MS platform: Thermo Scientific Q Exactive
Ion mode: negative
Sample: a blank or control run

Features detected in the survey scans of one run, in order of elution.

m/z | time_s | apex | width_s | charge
161.936 | 63 | 1.4e5 | 5 | -
117.929 | 63 | 1.4e5 | 15 | -
142.925 | 64 | 9.4e4 | 5 | -
158.941 | 64 | 6.0e4 | 5 | -
123.989 | 65 | 3.9e4 | 4 | -
145.971 | 65 | 2.9e4 | 2 | -
124.984 | 66 | 6.8e4 | 4 | -
204.942 | 66 | 5.6e4 | 4 | -
249.956 | 66 | 3.4e4 | 3 | -
820.187 | 67 | 6.9e4 | 2 | -
451.151 | 67 | 2.4e5 | 7 | -
746.168 | 67 | 1.8e5 | 3 | 1
450.093 | 67 | 1.4e5 | 2 | -
464.303 | 67 | 1.3e5 | 6 | -
676.107 | 67 | 9.6e4 | 5 | -
83.050 | 67 | 5.7e4 | 3 | -
722.599 | 68 | 2.3e5 | 2 | -
305.161 | 68 | 1.6e5 | 10 | -
582.049 | 68 | 1.4e5 | 5 | 1
443.248 | 68 | 1.4e5 | 7 | -
687.131 | 68 | 1.4e5 | 3 | -
404.302 | 68 | 1.2e5 | 6 | -
455.318 | 68 | 1.1e5 | 8 | -
419.229 | 68 | 9.4e4 | 4 | -
226.062 | 68 | 8.8e4 | 10 | -
831.590 | 68 | 8.7e4 | 3 | -
372.161 | 68 | 8.4e4 | 6 | -
253.144 | 68 | 6.1e4 | 5 | -
457.226 | 68 | 1.9e5 | 5 | -
445.084 | 68 | 1.9e5 | 5 | -
435.063 | 68 | 1.7e5 | 6 | -
613.112 | 68 | 1.6e5 | 5 | -
415.307 | 68 | 1.5e5 | 6 | -
173.025 | 68 | 1.4e5 | 5 | -
93.973 | 68 | 1.2e5 | 6 | -
595.156 | 68 | 1.2e5 | 4 | -
180.034 | 68 | 1.1e5 | 5 | -
669.175 | 68 | 1.0e5 | 3 | -
483.222 | 68 | 9.3e4 | 4 | -
595.101 | 68 | 9.1e4 | 3 | -
463.095 | 69 | 1.8e5 | 5 | -
317.072 | 69 | 1.3e5 | 5 | -
655.068 | 69 | 1.3e5 | 6 | -
539.093 | 69 | 1.2e5 | 3 | -
479.337 | 69 | 1.2e5 | 6 | -
247.044 | 69 | 1.1e5 | 4 | -
455.191 | 69 | 1.1e5 | 7 | -
243.053 | 69 | 9.7e4 | 7 | -
94.001 | 69 | 9.6e4 | 5 | -
452.154 | 69 | 9.3e4 | 4 | -
402.135 | 69 | 8.3e4 | 5 | -
379.197 | 69 | 8.3e4 | 7 | -
641.016 | 69 | 8.2e4 | 3 | -
484.213 | 69 | 8.0e4 | 5 | -
585.008 | 69 | 7.9e4 | 5 | -
100.737 | 69 | 7.2e4 | 3 | -
91.957 | 70 | 1.9e5 | 5 | -
162.960 | 70 | 1.7e5 | 8 | -
449.135 | 70 | 1.5e5 | 6 | -
523.062 | 70 | 1.3e5 | 6 | -
602.089 | 70 | 1.1e5 | 6 | -
390.171 | 70 | 1.1e5 | 5 | -
803.559 | 70 | 1.0e5 | 4 | -
697.318 | 70 | 8.8e4 | 5 | -
599.114 | 70 | 8.5e4 | 2 | -
345.186 | 70 | 6.4e4 | 5 | -
226.007 | 70 | 2.2e5 | 7 | -
374.140 | 70 | 2.2e5 | 7 | -
528.070 | 70 | 2.1e5 | 5 | -
300.030 | 70 | 2.0e5 | 6 | -
279.163 | 70 | 2.0e5 | 5 | -
92.022 | 70 | 1.6e5 | 6 | -
309.174 | 70 | 1.5e5 | 5 | -
352.213 | 70 | 1.3e5 | 7 | -
451.040 | 70 | 1.3e5 | 3 | -
321.063 | 70 | 1.2e5 | 5 | -
566.997 | 70 | 1.1e5 | 3 | -
672.137 | 70 | 9.8e4 | 3 | -
257.103 | 70 | 8.3e4 | 5 | -
441.303 | 70 | 7.6e4 | 5 | -
491.359 | 71 | 2.3e5 | 4 | -
427.287 | 71 | 2.2e5 | 7 | 1
511.043 | 71 | 1.9e5 | 5 | -
435.009 | 71 | 1.4e5 | 3 | -
451.306 | 71 | 1.3e5 | 5 | -
413.272 | 71 | 1.3e5 | 7 | -
435.045 | 71 | 1.3e5 | 3 | -
467.243 | 71 | 1.2e5 | 5 | -
312.903 | 71 | 1.2e5 | 3 | -
465.074 | 71 | 1.1e5 | 4 | -
236.096 | 71 | 9.1e4 | 6 | -
466.302 | 71 | 7.9e4 | 2 | -
358.013 | 71 | 7.7e4 | 3 | -
390.044 | 71 | 2.0e5 | 3 | -
282.995 | 71 | 1.9e5 | 6 | -
509.010 | 71 | 1.9e5 | 4 | -
372.275 | 71 | 1.3e5 | 4 | -
376.271 | 71 | 1.2e5 | 6 | -
405.286 | 71 | 1.1e5 | 3 | -
363.202 | 71 | 1.1e5 | 7 | -
426.291 | 71 | 8.5e4 | 5 | -
445.199 | 72 | 2.0e5 | 3 | -
393.269 | 72 | 2.0e5 | 6 | -
454.051 | 72 | 1.9e5 | 4 | -
249.150 | 72 | 1.6e5 | 4 | -
339.327 | 72 | 1.5e5 | 5 | -
510.989 | 72 | 1.4e5 | 5 | -
359.165 | 72 | 1.2e5 | 7 | -
321.174 | 72 | 1.2e5 | 2 | -
391.074 | 72 | 1.1e5 | 4 | -
410.221 | 72 | 9.5e4 | 5 | -
297.280 | 72 | 1.6e5 | 3 | -
434.991 | 72 | 1.6e5 | 2 | -
329.155 | 72 | 1.5e5 | 7 | -
157.871 | 72 | 1.2e5 | 15 | -
168.999 | 72 | 1.2e5 | 3 | -
298.072 | 72 | 1.1e5 | 6 | -
316.057 | 72 | 8.9e4 | 4 | -
375.079 | 72 | 8.6e4 | 3 | -
194.082 | 72 | 7.9e4 | 11 | -
321.155 | 72 | 6.6e4 | 7 | -
339.290 | 73 | 1.8e5 | 3 | -
211.134 | 73 | 1.5e5 | 10 | -
313.275 | 73 | 1.1e5 | 3 | -
270.077 | 73 | 1.1e5 | 4 | -
302.005 | 73 | 9.0e4 | 3 | -
329.160 | 73 | 8.0e4 | 7 | -
373.187 | 73 | 6.5e4 | 4 | -
161.936 | 73 | 1.2e5 | 3 | -
236.105 | 73 | 9.6e4 | 9 | -
391.197 | 73 | 8.9e4 | 12 | -
172.106 | 73 | 8.8e4 | 6 | -
125.097 | 73 | 8.7e4 | 9 | -
310.935 | 73 | 8.2e4 | 6 | -
243.160 | 73 | 7.6e4 | 9 | -
84.009 | 73 | 7.1e4 | 56 | -
245.139 | 73 | 6.9e4 | 7 | -
291.145 | 74 | 2.1e5 | 11 | -
313.238 | 74 | 1.9e5 | 3 | -
239.129 | 74 | 1.9e5 | 7 | -
289.129 | 74 | 1.8e5 | 9 | -
335.171 | 74 | 1.7e5 | 11 | -
275.114 | 74 | 1.7e5 | 10 | -
333.156 | 74 | 1.5e5 | 7 | -
257.139 | 74 | 1.5e5 | 10 | -
269.139 | 74 | 1.4e5 | 7 | -
331.176 | 74 | 1.3e5 | 12 | -
349.187 | 74 | 1.2e5 | 9 | -
347.171 | 74 | 1.2e5 | 11 | -
275.150 | 74 | 1.2e5 | 10 | -
127.077 | 74 | 1.2e5 | 9 | -
285.207 | 74 | 1.1e5 | 5 | -
241.144 | 74 | 1.1e5 | 5 | -
98.949 | 74 | 1.0e5 | 11 | -
253.123 | 74 | 1.0e5 | 6 | -
327.254 | 74 | 9.7e4 | 3 | -
287.150 | 74 | 9.0e4 | 5 | -
295.228 | 74 | 8.6e4 | 3 | -
229.108 | 75 | 1.4e5 | 9 | -
253.144 | 75 | 1.1e5 | 8 | -
303.145 | 75 | 1.1e5 | 9 | -
215.129 | 75 | 9.6e4 | 8 | -
173.118 | 75 | 9.5e4 | 20 | -
315.181 | 75 | 9.1e4 | 7 | -
123.009 | 75 | 8.1e4 | 10 | -
132.982 | 75 | 8.0e4 | 10 | -
237.975 | 75 | 7.5e4 | 14 | -
241.181 | 75 | 7.3e4 | 7 | -
227.092 | 75 | 6.9e4 | 7 | -
213.113 | 75 | 6.6e4 | 7 | -
147.030 | 75 | 5.4e4 | 6 | -
133.051 | 75 | 1.8e5 | 8 | -
164.035 | 75 | 1.4e5 | 8 | -
148.906 | 75 | 1.3e5 | 11 | -
136.040 | 75 | 1.2e5 | 14 | -
412.192 | 75 | 1.2e5 | 5 | -
229.144 | 75 | 1.1e5 | 10 | -
315.145 | 75 | 1.0e5 | 13 | -
105.955 | 75 | 1.0e5 | 6 | -
184.919 | 75 | 9.7e4 | 6 | -
156.912 | 75 | 9.0e4 | 5 | -
142.996 | 75 | 8.9e4 | 7 | -
115.921 | 75 | 8.5e4 | 7 | -
155.108 | 75 | 8.4e4 | 7 | -
83.050 | 75 | 7.4e4 | 3 | -
203.056 | 75 | 6.8e4 | 14 | -
187.134 | 75 | 6.7e4 | 14 | -
139.076 | 75 | 5.8e4 | 10 | -
182.921 | 76 | 2.4e5 | 5 | -
103.957 | 76 | 2.2e5 | 6 | -
201.113 | 76 | 2.0e5 | 8 | -
456.182 | 76 | 1.9e5 | 12 | -
317.160 | 76 | 1.7e5 | 14 | -
147.066 | 76 | 1.7e5 | 7 | -
189.077 | 76 | 1.5e5 | 7 | -
231.124 | 76 | 1.1e5 | 12 | -
283.028 | 76 | 1.0e5 | 7 | -
271.119 | 76 | 8.8e4 | 7 | -
219.124 | 76 | 6.8e4 | 6 | -
202.029 | 76 | 6.6e4 | 10 | -
